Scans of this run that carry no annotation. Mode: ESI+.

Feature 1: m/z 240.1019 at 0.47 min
| m/z | rel. int. |
|---|---|
| 70.065 | 2 |
| 72.081 | 1 |
| 84.081 | 1 |
| 86.097 | 1 |
| 151.815 | 1 |
| 181.048 | 1 |
| 186.059 | 1 |
| 205.151 | 1 |
| 229.067 | 1 |
| 240.102 | 100 |

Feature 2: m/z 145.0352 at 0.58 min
| m/z | rel. int. |
|---|---|
| 62.930 | 2 |
| 72.081 | 8 |
| 84.960 | 11 |
| 85.028 | 2 |
| 97.008 | 5 |
| 104.009 | 6 |
| 118.967 | 2 |
| 121.966 | 15 |
| 122.019 | 100 |
| 126.956 | 3 |

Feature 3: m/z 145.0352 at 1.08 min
| m/z | rel. int. |
|---|---|
| 84.960 | 15 |
| 97.008 | 5 |
| 98.060 | 5 |
| 104.009 | 4 |
| 118.065 | 2 |
| 118.967 | 2 |
| 121.966 | 12 |
| 122.019 | 100 |
| 126.956 | 6 |

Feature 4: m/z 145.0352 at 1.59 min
| m/z | rel. int. |
|---|---|
| 84.960 | 15 |
| 97.008 | 4 |
| 104.009 | 3 |
| 118.967 | 4 |
| 121.966 | 11 |
| 122.019 | 100 |
| 123.023 | 2 |
| 126.956 | 5 |

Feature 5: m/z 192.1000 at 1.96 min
| m/z | rel. int. |
|---|---|
| 75.099 | 4 |
| 84.960 | 5 |
| 90.067 | 3 |
| 133.065 | 20 |
| 138.940 | 4 |
| 192.102 | 100 |

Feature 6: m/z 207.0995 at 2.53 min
| m/z | rel. int. |
|---|---|
| 61.003 | 5 |
| 84.960 | 10 |
| 91.054 | 5 |
| 147.081 | 11 |
| 149.060 | 9 |
| 184.969 | 23 |
| 207.099 | 100 |

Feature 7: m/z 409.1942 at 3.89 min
| m/z | rel. int. |
|---|---|
| 73.967 | 5 |
| 118.055 | 6 |
| 201.043 | 6 |
| 239.060 | 23 |
| 257.068 | 7 |
| 273.757 | 6 |
| 329.143 | 8 |
| 347.154 | 24 |
| 355.158 | 74 |
| 356.167 | 6 |
| 373.167 | 100 |
| 374.173 | 12 |
| 391.177 | 79 |
| 403.112 | 6 |
| 403.855 | 7 |

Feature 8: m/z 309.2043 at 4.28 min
| m/z | rel. int. |
|---|---|
| 57.025 | 5 |
| 74.928 | 6 |
| 96.949 | 7 |
| 123.080 | 9 |
| 144.039 | 8 |
| 309.203 | 100 |

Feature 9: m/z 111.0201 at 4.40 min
| m/z | rel. int. |
|---|---|
| 69.934 | 4 |
| 70.942 | 6 |
| 70.958 | 11 |
| 78.999 | 4 |
| 87.004 | 6 |
| 88.004 | 100 |
| 88.952 | 3 |
| 88.968 | 3 |
| 89.002 | 25 |
| 97.010 | 34 |
| 98.007 | 11 |

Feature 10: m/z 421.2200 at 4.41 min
| m/z | rel. int. |
|---|---|
| 68.914 | 83 |
| 71.974 | 81 |
| 143.910 | 89 |
| 340.733 | 100 |

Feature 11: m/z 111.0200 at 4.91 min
| m/z | rel. int. |
|---|---|
| 69.934 | 2 |
| 70.942 | 7 |
| 70.958 | 6 |
| 77.999 | 3 |
| 78.999 | 4 |
| 87.004 | 13 |
| 88.004 | 100 |
| 89.002 | 22 |
| 97.010 | 31 |
| 98.007 | 8 |

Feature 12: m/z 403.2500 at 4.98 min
| m/z | rel. int. |
|---|---|
| 138.092 | 4 |
| 344.183 | 50 |
| 403.249 | 100 |

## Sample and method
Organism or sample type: Mus musculus
Acquired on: Q Exactive
Preparation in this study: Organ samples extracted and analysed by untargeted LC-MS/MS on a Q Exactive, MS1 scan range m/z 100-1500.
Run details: sex: female; material: lung
Study: ABX 3D Mouse Plates 22-28
Repository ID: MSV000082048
